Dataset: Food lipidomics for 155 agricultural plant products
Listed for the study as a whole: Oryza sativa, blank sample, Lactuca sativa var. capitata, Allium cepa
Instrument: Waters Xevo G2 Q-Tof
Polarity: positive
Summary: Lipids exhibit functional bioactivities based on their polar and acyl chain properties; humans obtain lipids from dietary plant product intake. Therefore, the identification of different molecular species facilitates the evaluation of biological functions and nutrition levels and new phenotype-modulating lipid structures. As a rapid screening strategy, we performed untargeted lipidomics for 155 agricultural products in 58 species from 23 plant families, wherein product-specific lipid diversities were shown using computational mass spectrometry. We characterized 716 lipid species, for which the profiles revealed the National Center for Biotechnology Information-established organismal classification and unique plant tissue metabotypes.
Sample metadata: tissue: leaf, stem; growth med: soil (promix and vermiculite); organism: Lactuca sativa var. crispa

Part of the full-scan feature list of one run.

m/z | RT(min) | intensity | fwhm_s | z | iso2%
704.622 | 8.58 | 4.4e2 | 6 | - | -
906.774 | 8.58 | 3.3e2 | 4 | - | -
830.708 | 8.59 | 1.6e3 | 4 | - | -
190.958 | 8.59 | 6.5e2 | 7 | - | -
732.662 | 8.59 | 4.4e2 | 8 | - | -
872.590 | 8.60 | 9.7e2 | 6 | - | -
149.022 | 8.60 | 7.7e2 | 5 | - | -
706.645 | 8.60 | 4.9e2 | 3 | - | -
784.552 | 8.60 | 4.4e2 | 5 | - | -
207.156 | 8.60 | 4.2e2 | 5 | - | -
779.499 | 8.60 | 3.2e2 | 6 | 1 | -
690.498 | 8.60 | 1.5e3 | 4 | 1 | -
712.488 | 8.60 | 1.3e3 | 11 | - | -
716.526 | 8.60 | 7.7e2 | 6 | - | -
715.511 | 8.60 | 6.5e2 | 18 | - | -
537.432 | 8.60 | 5.8e2 | 4 | - | -
781.504 | 8.60 | 5.4e2 | 4 | - | -
1035.887 | 8.60 | 4.7e2 | 6 | - | -
688.507 | 8.60 | 3.8e2 | 7 | - | -
836.771 | 8.61 | 1.7e3 | 9 | 1 | -
994.863 | 8.61 | 1.5e3 | 5 | 1 | 21
829.702 | 8.61 | 6.7e2 | 4 | - | -
695.461 | 8.61 | 3.4e2 | 4 | - | -
731.642 | 8.62 | 5.0e2 | 4 | - | -
139.121 | 8.62 | 4.2e2 | 3 | - | -
392.286 | 8.62 | 3.6e2 | 4 | - | -
599.504 | 8.62 | 3.1e2 | 3 | - | -
396.370 | 8.63 | 1.0e3 | 6 | - | -
906.762 | 8.63 | 6.8e2 | 7 | - | -
279.231 | 8.63 | 3.9e2 | 4 | - | -
976.824 | 8.64 | 5.4e2 | 4 | - | -
692.623 | 8.65 | 1.3e3 | 6 | 1 | -
627.571 | 8.65 | 3.5e2 | 5 | - | -
905.757 | 8.66 | 8.4e2 | 4 | - | -
921.738 | 8.66 | 6.6e2 | 4 | - | -
338.342 | 8.66 | 4.5e2 | 3 | - | -
1016.900 | 8.66 | 4.5e2 | 5 | 1 | -
706.629 | 8.66 | 3.7e2 | 3 | - | -
1203.353 | 8.67 | 4.8e2 | 3 | - | -
994.851 | 8.68 | 6.2e2 | 3 | - | -
968.843 | 8.68 | 3.0e2 | 3 | - | -
824.780 | 8.69 | 1.0e3 | 5 | - | -
929.834 | 8.69 | 4.6e2 | 6 | - | -
620.641 | 8.69 | 4.3e2 | 3 | - | -
718.647 | 8.69 | 3.8e2 | 4 | - | -
760.585 | 8.69 | 2.8e2 | 6 | - | -
763.764 | 8.70 | 7.1e2 | 3 | - | -
871.600 | 8.70 | 5.6e2 | 3 | - | -
537.444 | 8.70 | 5.5e2 | 7 | - | -
713.481 | 8.70 | 3.6e2 | 5 | - | -
727.734 | 8.70 | 3.1e2 | 4 | - | -
129.102 | 8.70 | 3.0e2 | 9 | - | -
862.793 | 8.71 | 9.4e2 | 6 | - | -
719.718 | 8.71 | 8.3e2 | 3 | - | -
706.651 | 8.71 | 6.4e2 | 6 | - | -
712.681 | 8.71 | 3.4e2 | 7 | - | -
862.782 | 8.71 | 1.7e3 | 6 | - | -
736.757 | 8.71 | 9.6e2 | 3 | - | -
583.624 | 8.71 | 7.3e2 | 4 | - | -
903.792 | 8.71 | 6.6e2 | 1 | - | -
688.492 | 8.71 | 6.3e2 | 16 | - | -
716.515 | 8.71 | 5.4e2 | 7 | - | -
183.150 | 8.71 | 4.9e2 | 10 | - | -
566.593 | 8.71 | 4.4e2 | 3 | - | -
719.746 | 8.71 | 3.9e2 | 6 | - | -
128.107 | 8.71 | 3.6e2 | 4 | - | -
695.583 | 8.71 | 3.2e2 | 5 | - | -
872.633 | 8.71 | 3.0e2 | 6 | - | -
714.493 | 8.71 | 1.6e3 | 4 | - | -
762.766 | 8.71 | 1.5e3 | 6 | - | -
745.740 | 8.71 | 1.2e3 | 4 | 1 | -
872.582 | 8.71 | 9.8e2 | 10 | - | -
565.586 | 8.71 | 6.3e2 | 7 | - | -
118.087 | 8.71 | 3.3e2 | 6 | - | -
701.722 | 8.71 | 3.0e2 | 4 | - | -
705.639 | 8.72 | 1.1e3 | 7 | - | -
711.729 | 8.72 | 9.5e2 | 3 | - | -
691.518 | 8.72 | 9.2e2 | 4 | - | -
800.754 | 8.72 | 7.7e2 | 7 | - | -
1202.348 | 8.72 | 3.8e2 | 5 | - | -
763.798 | 8.72 | 3.7e2 | 4 | - | -
710.739 | 8.73 | 1.0e3 | 6 | - | -
1021.887 | 8.73 | 5.6e2 | 4 | - | -
758.565 | 8.73 | 5.4e2 | 3 | - | -
1219.209 | 8.73 | 5.3e2 | 6 | - | -
689.492 | 8.73 | 3.4e2 | 8 | - | -
610.652 | 8.74 | 1.5e3 | 6 | - | -
1291.196 | 8.74 | 7.5e2 | 5 | - | -
1247.229 | 8.74 | 4.7e2 | 4 | - | -
808.535 | 8.74 | 3.6e2 | 6 | - | -
950.817 | 8.74 | 3.5e2 | 7 | - | -
167.035 | 8.74 | 3.5e2 | 3 | - | -
930.859 | 8.74 | 3.4e2 | 5 | - | -
719.471 | 8.74 | 3.3e2 | 13 | - | -
198.164 | 8.74 | 2.9e2 | 7 | - | -
1020.862 | 8.75 | 7.4e2 | 6 | - | -
188.957 | 8.75 | 6.9e2 | 12 | - | -
593.632 | 8.75 | 6.3e2 | 5 | - | -
655.624 | 8.75 | 6.2e2 | 5 | - | -
654.600 | 8.75 | 5.4e2 | 5 | - | -
